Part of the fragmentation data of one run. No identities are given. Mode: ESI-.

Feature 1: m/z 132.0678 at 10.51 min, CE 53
mz_values: [132.068,112.042,98.434,95.292,102.531,74.760,69.806,82.215,62.106,126.313]
intensity_values: [1.000,0.486,0.241,0.231,0.222,0.209,0.208,0.203,0.192,0.188]

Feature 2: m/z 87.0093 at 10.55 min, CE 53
mz_values: [87.009,59.014,60.435]
intensity_values: [1.000,0.160,0.075]

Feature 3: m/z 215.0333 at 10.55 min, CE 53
mz_values: [114.625,151.974,172.741,75.371,80.683,106.549,100.603,106.511,77.078,79.768,51.104]
intensity_values: [1.000,0.946,0.927,0.896,0.877,0.876,0.861,0.831,0.770,0.693,0.678]

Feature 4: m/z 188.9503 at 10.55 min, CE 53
mz_values: [101.954,150.666,172.906,123.336,60.272,60.524,51.349,50.406]
intensity_values: [1.000,0.893,0.817,0.785,0.714,0.635,0.608,0.575]

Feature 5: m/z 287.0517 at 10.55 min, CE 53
mz_values: [111.022,244.961,85.960]
intensity_values: [1.000,0.125,0.122]

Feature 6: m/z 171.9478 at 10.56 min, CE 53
mz_values: [85.602,70.102,129.609,104.398,104.645,58.330]
intensity_values: [1.000,0.890,0.881,0.861,0.858,0.781]

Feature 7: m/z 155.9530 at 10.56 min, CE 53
mz_values: [57.976,86.573,82.481,68.636,63.822,58.520,54.692,58.688]
intensity_values: [1.000,0.444,0.378,0.362,0.333,0.312,0.310,0.300]

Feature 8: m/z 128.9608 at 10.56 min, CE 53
mz_values: [84.944,125.000,92.558,96.693,89.534,59.258,100.421,53.443]
intensity_values: [1.000,0.976,0.869,0.858,0.803,0.765,0.723,0.607]

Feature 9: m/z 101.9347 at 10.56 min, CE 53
mz_values: [69.539,88.154,57.080]
intensity_values: [1.000,0.954,0.900]

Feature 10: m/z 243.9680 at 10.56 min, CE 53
mz_values: [176.362,214.047,110.676,125.589,63.134,67.878]
intensity_values: [1.000,0.803,0.734,0.723,0.701,0.699]

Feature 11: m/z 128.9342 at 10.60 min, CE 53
mz_values: [91.977,63.307,91.758,82.581,104.901,62.580]
intensity_values: [1.000,0.906,0.847,0.819,0.810,0.753]

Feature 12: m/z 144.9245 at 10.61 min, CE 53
mz_values: [61.988,87.926,119.283,72.458,56.457,62.770,60.976,60.637,51.209,57.620,61.870]
intensity_values: [1.000,0.645,0.521,0.515,0.502,0.502,0.439,0.434,0.430,0.426,0.402]

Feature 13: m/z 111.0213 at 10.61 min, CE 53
mz_values: [111.022,84.427,91.157,87.671,59.404,67.869,68.114,52.564,57.287]
intensity_values: [1.000,0.376,0.366,0.360,0.347,0.339,0.337,0.302,0.280]

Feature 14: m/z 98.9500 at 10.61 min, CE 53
mz_values: [98.950,94.923,56.037]
intensity_values: [1.000,0.102,0.095]

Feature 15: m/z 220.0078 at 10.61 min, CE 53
mz_values: [135.031,61.989,75.009,133.993,50.934]
intensity_values: [1.000,0.697,0.651,0.261,0.217]

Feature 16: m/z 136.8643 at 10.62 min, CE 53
mz_values: [93.035,136.864,104.175,50.473,111.952,57.582,67.111,53.590]
intensity_values: [1.000,0.647,0.363,0.319,0.309,0.295,0.287,0.248]

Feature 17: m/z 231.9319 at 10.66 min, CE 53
mz_values: [177.042,79.072,186.131,184.889]
intensity_values: [1.000,0.965,0.962,0.919]

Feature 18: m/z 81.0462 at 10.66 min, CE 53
mz_values: [81.046,80.917]
intensity_values: [1.000,0.097]

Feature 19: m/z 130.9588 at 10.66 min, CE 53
mz_values: [85.067,69.406,77.747,96.737,53.691,61.104,57.121,120.276,52.198]
intensity_values: [1.000,0.571,0.518,0.495,0.488,0.483,0.483,0.478,0.445]

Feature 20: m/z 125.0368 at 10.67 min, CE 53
mz_values: [81.046,91.975,54.597,107.533,84.677,84.145,65.159,63.034,65.628]
intensity_values: [1.000,0.407,0.307,0.288,0.277,0.259,0.257,0.232,0.221]

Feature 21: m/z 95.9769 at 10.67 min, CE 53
mz_values: [95.977,79.958,68.014,73.436,67.623,57.195,61.564]
intensity_values: [1.000,0.623,0.139,0.122,0.108,0.100,0.091]

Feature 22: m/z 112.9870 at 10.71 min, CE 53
mz_values: [85.030,68.996,57.034,55.019]
intensity_values: [1.000,0.744,0.263,0.187]

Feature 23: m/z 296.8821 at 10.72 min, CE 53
mz_values: [128.961,91.975,177.311,92.401,69.479,136.344,69.474,69.383]
intensity_values: [1.000,0.188,0.173,0.161,0.152,0.141,0.137,0.135]

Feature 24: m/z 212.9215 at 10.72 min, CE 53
mz_values: [142.251,85.709,184.444,63.142,91.841,50.849,61.609,55.644,51.887]
intensity_values: [1.000,0.959,0.876,0.832,0.831,0.757,0.747,0.726,0.688]

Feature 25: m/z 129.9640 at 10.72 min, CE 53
mz_values: [126.124,111.075,111.941,55.057,106.978]
intensity_values: [1.000,0.933,0.854,0.784,0.751]

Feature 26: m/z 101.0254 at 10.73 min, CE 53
mz_values: [73.030,59.014,101.026,91.976,63.037]
intensity_values: [1.000,0.536,0.501,0.414,0.239]

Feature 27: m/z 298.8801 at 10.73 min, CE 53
mz_values: [128.961,127.125,126.464,189.663,181.633,89.427,55.788,78.667,65.688]
intensity_values: [1.000,0.561,0.548,0.540,0.539,0.476,0.470,0.465,0.400]

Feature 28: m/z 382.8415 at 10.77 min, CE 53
mz_values: [128.961,91.976,124.119,228.160,202.143,225.230,211.786]
intensity_values: [1.000,0.750,0.412,0.398,0.373,0.351,0.345]

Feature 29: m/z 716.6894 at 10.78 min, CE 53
mz_values: [128.961,380.844,464.805,91.974,296.883,548.770,65.971,636.726,430.673,602.587,125.067,57.055]
intensity_values: [1.000,0.514,0.447,0.351,0.270,0.194,0.129,0.126,0.112,0.107,0.099,0.090]

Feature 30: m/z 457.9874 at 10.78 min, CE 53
mz_values: [91.972,91.978,128.961,154.034,392.146,207.152]
intensity_values: [1.000,0.882,0.804,0.798,0.697,0.651]

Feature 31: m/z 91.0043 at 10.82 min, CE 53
mz_values: [50.291,83.662,71.852,50.797,56.312]
intensity_values: [1.000,0.965,0.898,0.863,0.839]

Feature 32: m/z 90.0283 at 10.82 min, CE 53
mz_values: [90.028,76.650,66.346,59.951,60.669,61.940,53.653,51.214]
intensity_values: [1.000,0.040,0.035,0.033,0.031,0.031,0.030,0.025]

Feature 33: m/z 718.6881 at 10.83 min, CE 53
mz_values: [128.961,91.976,466.803,382.841,91.970,527.266,337.030,488.325,464.802,158.998,73.044,80.045]
intensity_values: [1.000,0.686,0.462,0.253,0.219,0.193,0.188,0.175,0.169,0.158,0.124,0.114]

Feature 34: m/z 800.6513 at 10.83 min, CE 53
mz_values: [128.961,548.770,464.806,380.844,632.732,664.535,91.977,87.025,184.039,60.055]
intensity_values: [1.000,0.358,0.222,0.198,0.092,0.092,0.087,0.072,0.072,0.063]

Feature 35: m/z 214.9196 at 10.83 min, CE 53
mz_values: [91.977,91.971,172.953,86.681,100.231,75.185,79.556,64.161,75.319]
intensity_values: [1.000,0.647,0.351,0.322,0.322,0.316,0.280,0.266,0.264]

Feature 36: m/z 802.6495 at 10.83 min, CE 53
mz_values: [128.961,466.805,550.770,625.950,220.970,91.974,277.841,297.719,80.950,78.022]
intensity_values: [1.000,0.237,0.228,0.202,0.195,0.183,0.159,0.150,0.145,0.142]

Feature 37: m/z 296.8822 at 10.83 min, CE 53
mz_values: [91.975,157.025,295.215,96.933]
intensity_values: [1.000,0.687,0.525,0.505]

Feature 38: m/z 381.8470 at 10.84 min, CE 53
mz_values: [91.975,301.889,213.235,88.110,102.035]
intensity_values: [1.000,0.227,0.218,0.194,0.186]

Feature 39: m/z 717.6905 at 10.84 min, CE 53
mz_values: [91.971,91.977,531.401,128.961,163.159]
intensity_values: [1.000,0.999,0.577,0.501,0.389]

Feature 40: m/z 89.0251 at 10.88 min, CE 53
mz_values: [89.025,71.014,87.009]
intensity_values: [1.000,0.030,0.023]

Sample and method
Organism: Rattus norvegicus
MS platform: Thermo Q Exactive Orbitrap
Preparation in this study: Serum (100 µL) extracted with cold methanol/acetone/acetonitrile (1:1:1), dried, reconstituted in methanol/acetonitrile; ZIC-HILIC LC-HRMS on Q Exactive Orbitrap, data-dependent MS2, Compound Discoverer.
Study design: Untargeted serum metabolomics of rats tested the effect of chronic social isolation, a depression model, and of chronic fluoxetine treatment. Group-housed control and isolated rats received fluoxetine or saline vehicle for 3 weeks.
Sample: time: 3 weeks treatment; health: chronic social isolation (depression model); material: serum; treatment: vehicle (saline)
Dataset: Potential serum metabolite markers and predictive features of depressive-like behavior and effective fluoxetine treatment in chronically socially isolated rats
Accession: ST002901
